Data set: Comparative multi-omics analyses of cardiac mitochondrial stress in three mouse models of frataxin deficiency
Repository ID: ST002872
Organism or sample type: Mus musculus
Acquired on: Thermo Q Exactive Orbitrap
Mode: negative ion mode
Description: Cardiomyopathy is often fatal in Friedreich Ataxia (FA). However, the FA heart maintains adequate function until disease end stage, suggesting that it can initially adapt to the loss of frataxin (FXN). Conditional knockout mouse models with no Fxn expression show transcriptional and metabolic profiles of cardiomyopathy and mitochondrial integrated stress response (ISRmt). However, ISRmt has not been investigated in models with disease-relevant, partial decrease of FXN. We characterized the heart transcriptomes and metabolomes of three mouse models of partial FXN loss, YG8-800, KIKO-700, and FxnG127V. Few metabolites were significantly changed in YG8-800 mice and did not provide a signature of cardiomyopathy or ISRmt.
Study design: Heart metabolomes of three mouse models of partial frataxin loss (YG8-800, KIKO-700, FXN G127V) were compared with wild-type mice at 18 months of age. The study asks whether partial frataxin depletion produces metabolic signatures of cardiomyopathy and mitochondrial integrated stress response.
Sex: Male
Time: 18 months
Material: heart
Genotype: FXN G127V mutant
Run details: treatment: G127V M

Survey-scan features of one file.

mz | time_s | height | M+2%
100.012 | 991 | 1.4e4 | -
89.028 | 991 | 1.3e4 | -
98.036 | 991 | 1.2e4 | -
156.998 | 991 | 1.1e4 | -
134.897 | 992 | 2.7e4 | -
128.030 | 995 | 2.1e4 | -
150.042 | 995 | 1.8e4 | -
342.966 | 995 | 1.2e4 | -
80.975 | 995 | 1.2e4 | -
192.958 | 996 | 2.2e4 | -
187.010 | 996 | 1.7e4 | -
89.046 | 996 | 1.5e4 | -
196.895 | 998 | 1.9e4 | -
132.057 | 998 | 1.4e4 | -
408.891 | 998 | 1.2e4 | -
180.041 | 999 | 1.6e4 | -
118.933 | 999 | 1.5e4 | -
137.072 | 999 | 1.3e4 | -
154.022 | 999 | 1.3e4 | -
208.054 | 999 | 1.1e4 | -
272.883 | 1000 | 9.1e4 | -
196.903 | 1000 | 3.9e4 | -
89.027 | 1000 | 3.0e4 | -
177.048 | 1000 | 2.7e4 | -
160.040 | 1000 | 2.4e4 | -
128.040 | 1000 | 2.0e4 | -
184.938 | 1000 | 1.5e4 | -
117.024 | 1000 | 1.3e4 | -
198.077 | 1000 | 1.3e4 | -
177.051 | 1000 | 1.2e4 | -
273.883 | 1002 | 2.2e4 | -
196.984 | 1002 | 2.0e4 | -
216.854 | 1002 | 2.0e4 | -
135.895 | 1003 | 1.1e5 | -
185.057 | 1003 | 1.2e4 | -
187.072 | 1003 | 1.1e4 | -
218.006 | 1004 | 3.0e4 | -
241.217 | 1004 | 1.2e4 | -
197.045 | 1006 | 1.8e4 | -
200.056 | 1006 | 1.3e4 | -
114.030 | 1007 | 1.5e4 | -
89.002 | 1007 | 1.4e4 | -
128.072 | 1007 | 1.3e4 | -
198.918 | 1007 | 1.2e4 | -
203.046 | 1008 | 1.2e4 | -
174.992 | 1010 | 6.2e4 | -
416.972 | 1010 | 1.2e4 | -
150.056 | 1011 | 5.8e4 | -
105.038 | 1011 | 1.9e4 | -
115.023 | 1011 | 1.9e4 | -
119.031 | 1011 | 1.6e4 | -
108.996 | 1011 | 1.5e4 | -
201.077 | 1011 | 1.1e4 | -
76.012 | 1013 | 2.3e4 | -
163.040 | 1014 | 4.9e4 | -
92.034 | 1014 | 2.1e4 | -
170.082 | 1014 | 1.5e4 | -
129.970 | 1014 | 1.2e4 | -
156.998 | 1014 | 1.2e4 | -
179.045 | 1015 | 5.0e4 | -
177.055 | 1015 | 1.3e4 | -
137.892 | 1018 | 3.8e4 | -
94.981 | 1018 | 3.4e4 | -
169.050 | 1018 | 2.6e4 | -
196.910 | 1018 | 1.4e4 | -
434.928 | 1018 | 1.3e4 | -
109.029 | 1019 | 7.5e4 | -
123.028 | 1019 | 2.7e4 | -
88.012 | 1019 | 2.3e4 | -
181.050 | 1019 | 2.0e4 | -
99.028 | 1019 | 1.4e4 | -
132.900 | 1021 | 4.8e4 | -
128.018 | 1021 | 1.8e4 | -
206.046 | 1021 | 1.5e4 | -
334.969 | 1021 | 1.4e4 | -
250.948 | 1022 | 2.9e4 | -
116.043 | 1022 | 2.0e4 | -
118.030 | 1022 | 1.6e4 | -
283.028 | 1023 | 5.5e4 | -
406.902 | 1023 | 1.9e4 | -
197.057 | 1023 | 1.4e4 | -
83.014 | 1023 | 1.1e4 | -
299.007 | 1025 | 5.5e4 | -
256.991 | 1025 | 5.2e4 | -
292.958 | 1025 | 3.7e4 | -
394.906 | 1025 | 1.6e4 | -
149.024 | 1026 | 5.4e4 | -
152.046 | 1026 | 3.9e4 | -
89.046 | 1026 | 1.3e4 | -
192.911 | 1027 | 5.5e4 | -
175.040 | 1027 | 1.6e4 | -
205.071 | 1027 | 1.5e4 | -
183.041 | 1027 | 1.2e4 | -
154.023 | 1027 | 1.1e4 | -
137.003 | 1029 | 8.2e4 | -
328.925 | 1029 | 3.9e4 | -
180.017 | 1029 | 2.4e4 | -
134.036 | 1029 | 2.2e4 | -
358.943 | 1029 | 1.6e4 | -
266.089 | 1029 | 1.2e4 | -
158.939 | 1030 | 1.4e4 | -
440.946 | 1030 | 1.3e4 | -
219.007 | 1031 | 1.7e4 | -
342.966 | 1031 | 1.2e4 | -
114.934 | 1033 | 7.5e4 | -
94.030 | 1033 | 6.9e4 | -
156.001 | 1033 | 1.8e4 | -
118.927 | 1034 | 4.5e4 | -
114.030 | 1034 | 2.0e4 | -
260.976 | 1036 | 7.8e4 | -
186.041 | 1036 | 1.5e4 | -
263.035 | 1037 | 7.4e4 | -
130.061 | 1037 | 2.3e4 | -
175.051 | 1037 | 2.0e4 | -
148.023 | 1037 | 1.8e4 | -
209.056 | 1037 | 1.2e4 | -
122.036 | 1037 | 1.2e4 | -
253.093 | 1037 | 1.2e4 | -
193.035 | 1037 | 1.1e4 | -
135.045 | 1038 | 9.9e4 | -
127.040 | 1038 | 6.1e4 | -
121.041 | 1038 | 2.5e4 | -
144.981 | 1038 | 1.6e4 | -
199.097 | 1038 | 1.3e4 | -
198.931 | 1038 | 1.3e4 | -
89.028 | 1038 | 1.1e4 | -
381.009 | 1040 | 3.2e4 | -
207.009 | 1040 | 2.6e4 | -
203.046 | 1040 | 1.2e4 | -
166.994 | 1040 | 1.2e4 | -
117.015 | 1040 | 1.1e4 | -
151.040 | 1041 | 8.3e4 | -
123.045 | 1041 | 3.0e4 | -
144.038 | 1041 | 2.2e4 | -
171.041 | 1041 | 1.6e4 | -
177.055 | 1041 | 1.4e4 | -
200.056 | 1041 | 1.2e4 | -
172.025 | 1041 | 1.2e4 | -
119.025 | 1042 | 1.8e4 | -
201.077 | 1042 | 1.2e4 | -
166.051 | 1044 | 5.2e4 | -
391.021 | 1044 | 4.7e4 | -
138.056 | 1044 | 3.4e4 | -
119.947 | 1044 | 2.2e4 | -
196.061 | 1044 | 2.2e4 | -
168.041 | 1044 | 1.5e4 | -
154.034 | 1044 | 1.2e4 | -
161.035 | 1045 | 7.5e4 | -
291.027 | 1045 | 4.2e4 | -
139.040 | 1046 | 3.2e4 | -
143.021 | 1046 | 2.9e4 | -
463.012 | 1046 | 1.8e4 | -
174.019 | 1046 | 1.7e4 | -
191.046 | 1046 | 1.6e4 | -
158.950 | 1046 | 1.2e4 | -
157.033 | 1046 | 1.2e4 | -
127.034 | 1046 | 1.1e4 | -
161.024 | 1048 | 4.0e4 | -
364.960 | 1048 | 3.9e4 | -
177.032 | 1048 | 3.4e4 | -
387.026 | 1048 | 3.0e4 | -
89.022 | 1048 | 2.7e4 | -
261.017 | 1048 | 2.5e4 | -
141.011 | 1048 | 2.1e4 | -
164.998 | 1048 | 1.9e4 | -
446.964 | 1048 | 1.5e4 | -
195.041 | 1048 | 1.5e4 | -
243.062 | 1048 | 1.4e4 | -
342.979 | 1048 | 1.3e4 | -
258.913 | 1048 | 1.3e4 | -
158.127 | 1048 | 1.3e4 | -
127.001 | 1049 | 1.1e5 | -
143.991 | 1049 | 6.7e4 | -
305.023 | 1049 | 6.3e4 | -
365.031 | 1049 | 3.1e4 | -
447.034 | 1049 | 1.8e4 | -
110.044 | 1049 | 1.7e4 | -
183.066 | 1049 | 1.3e4 | -
173.057 | 1049 | 1.2e4 | -
136.051 | 1049 | 1.1e4 | -
185.057 | 1049 | 1.1e4 | -
246.981 | 1050 | 4.8e4 | -
263.012 | 1050 | 3.5e4 | -
112.937 | 1050 | 1.5e4 | -
296.984 | 1050 | 1.2e4 | -
199.134 | 1050 | 1.1e4 | -
